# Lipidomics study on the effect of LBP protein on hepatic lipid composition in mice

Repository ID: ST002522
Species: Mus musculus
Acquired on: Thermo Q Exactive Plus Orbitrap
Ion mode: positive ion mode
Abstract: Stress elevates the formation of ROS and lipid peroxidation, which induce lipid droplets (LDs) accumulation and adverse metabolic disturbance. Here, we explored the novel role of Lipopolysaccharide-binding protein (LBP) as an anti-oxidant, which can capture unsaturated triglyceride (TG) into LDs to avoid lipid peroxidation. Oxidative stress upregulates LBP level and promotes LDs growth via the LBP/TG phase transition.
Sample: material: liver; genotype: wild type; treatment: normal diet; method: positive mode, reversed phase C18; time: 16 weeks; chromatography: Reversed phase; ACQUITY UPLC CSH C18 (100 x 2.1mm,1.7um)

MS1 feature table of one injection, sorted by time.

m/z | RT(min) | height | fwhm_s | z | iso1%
326.343 | 5.76 | 4.1e5 | 8 | 1 | 23
495.491 | 5.78 | 4.2e5 | 8 | 1 | 35
517.473 | 5.78 | 1.3e5 | 8 | - | -
554.540 | 5.78 | 8.2e4 | 6 | - | -
640.539 | 5.83 | 2.4e5 | 10 | 1 | 42
703.218 | 5.87 | 4.4e5 | 7 | 1 | 68
729.228 | 5.87 | 1.1e5 | 5 | - | -
380.216 | 5.87 | 7.7e4 | 69 | - | -
702.217 | 5.89 | 5.8e5 | 7 | - | -
580.437 | 5.89 | 2.3e5 | 8 | 1 | 36
606.453 | 5.89 | 1.1e5 | 7 | - | -
884.548 | 5.92 | 1.3e6 | 7 | 1 | 58
385.275 | 5.92 | 6.6e5 | 7 | 1 | 26
889.503 | 5.92 | 4.1e5 | 7 | 1 | 55
867.521 | 5.92 | 2.2e5 | 7 | 1 | 60
911.485 | 5.92 | 1.7e5 | 7 | 1 | 58
647.453 | 5.92 | 7.4e4 | 14 | - | -
596.513 | 5.94 | 2.5e5 | 7 | 1 | 34
790.563 | 5.94 | 2.0e5 | 16 | 1 | 56
352.359 | 5.94 | 1.5e5 | 7 | - | -
775.572 | 5.94 | 9.7e4 | 8 | - | -
772.552 | 6.01 | 1.0e5 | 15 | - | -
552.486 | 6.05 | 1.7e5 | 7 | 1 | 41
312.327 | 6.08 | 2.8e5 | 10 | - | -
422.296 | 6.10 | 4.5e5 | 7 | 1 | 22
624.451 | 6.10 | 2.4e5 | 8 | 1 | 43
419.317 | 6.10 | 2.0e5 | 140 | 1 | 25
463.323 | 6.10 | 1.5e5 | 8 | - | -
438.268 | 6.10 | 1.4e5 | 7 | - | -
340.322 | 6.10 | 1.2e5 | 7 | - | -
651.388 | 6.10 | 1.2e5 | 7 | - | -
511.370 | 6.10 | 9.6e4 | 6 | - | -
482.354 | 6.10 | 9.1e4 | 7 | - | -
798.568 | 6.10 | 9.0e4 | 11 | 1 | 52
558.271 | 6.10 | 9.0e4 | 6 | - | -
816.578 | 6.10 | 7.9e4 | 12 | - | -
360.325 | 6.12 | 7.3e5 | 7 | 1 | 26
321.316 | 6.12 | 3.5e5 | 7 | - | -
497.318 | 6.12 | 1.4e5 | 6 | - | -
490.284 | 6.12 | 1.1e5 | 7 | - | -
814.562 | 6.12 | 1.0e5 | 7 | - | -
350.255 | 6.12 | 9.0e4 | 33 | - | -
774.568 | 6.15 | 1.9e5 | 8 | 1 | 55
508.460 | 6.17 | 9.7e4 | 7 | - | -
860.547 | 6.19 | 1.7e5 | 7 | 1 | 45
854.543 | 6.21 | 1.3e5 | 10 | 1 | 61
371.317 | 6.21 | 1.2e5 | 174 | - | -
758.573 | 6.26 | 2.3e5 | 6 | - | -
782.573 | 6.26 | 1.7e5 | 6 | 1 | 42
806.574 | 6.26 | 1.2e5 | 7 | - | -
684.544 | 6.26 | 7.6e4 | 8 | - | -
955.574 | 6.28 | 2.4e5 | 7 | 1 | 60
939.599 | 6.28 | 1.9e5 | 6 | 1 | 64
934.644 | 6.28 | 1.9e5 | 7 | - | -
656.513 | 6.31 | 1.6e5 | 14 | 1 | 36
772.553 | 6.31 | 8.3e4 | 10 | - | -
436.344 | 6.31 | 7.8e4 | 37 | - | -
661.469 | 6.33 | 2.6e5 | 14 | 1 | 39
484.475 | 6.33 | 8.8e4 | 8 | - | -
596.226 | 6.35 | 1.0e5 | 5 | - | -
393.300 | 6.35 | 8.3e4 | 126 | - | -
836.548 | 6.37 | 6.4e5 | 7 | 1 | 52
337.275 | 6.37 | 3.0e5 | 8 | - | -
841.503 | 6.37 | 2.4e5 | 8 | 1 | 55
385.275 | 6.37 | 2.0e5 | 7 | - | -
819.521 | 6.37 | 1.5e5 | 5 | - | -
863.485 | 6.37 | 1.3e5 | 7 | - | -
687.484 | 6.37 | 7.9e4 | 10 | - | -
677.442 | 6.37 | 7.8e4 | 11 | - | -
354.374 | 6.42 | 1.5e5 | 8 | - | -
295.958 | 6.47 | 1.0e5 | 88 | - | -
798.569 | 6.47 | 8.7e4 | 10 | - | -
606.480 | 6.51 | 1.3e5 | 7 | - | -
784.594 | 6.53 | 1.3e5 | 8 | - | -
480.280 | 6.53 | 1.0e5 | 5 | - | -
498.291 | 6.53 | 8.9e4 | 5 | - | -
758.573 | 6.56 | 4.1e5 | 14 | 1 | 47
760.588 | 6.56 | 3.5e5 | 10 | - | -
340.359 | 6.56 | 3.4e5 | 8 | - | -
782.573 | 6.56 | 2.7e5 | 10 | - | -
786.604 | 6.56 | 2.1e5 | 14 | - | -
497.346 | 6.56 | 7.5e4 | 36 | - | -
410.474 | 6.63 | 9.7e4 | 11 | - | -
812.547 | 6.65 | 1.0e5 | 6 | - | -
923.748 | 6.65 | 9.8e4 | 62 | - | -
547.522 | 6.67 | 2.9e5 | 7 | 1 | 38
587.515 | 6.67 | 2.5e5 | 7 | - | -
886.564 | 6.67 | 1.7e5 | 5 | 1 | 52
822.569 | 6.67 | 1.2e5 | 10 | 1 | 48
328.305 | 6.67 | 1.1e5 | 5 | - | -
385.275 | 6.67 | 7.6e4 | 5 | - | -
856.516 | 6.69 | 1.4e5 | 11 | - | -
758.573 | 6.76 | 3.1e5 | 7 | 1 | 47
760.588 | 6.76 | 3.0e5 | 7 | 1 | 44
806.573 | 6.76 | 2.1e5 | 7 | 1 | 56
782.573 | 6.76 | 1.8e5 | 11 | 1 | 48
786.604 | 6.76 | 1.7e5 | 8 | 1 | 47
798.568 | 6.76 | 1.1e5 | 12 | - | -
922.789 | 6.79 | 2.2e5 | 6 | - | -
896.774 | 6.79 | 2.0e5 | 6 | - | -
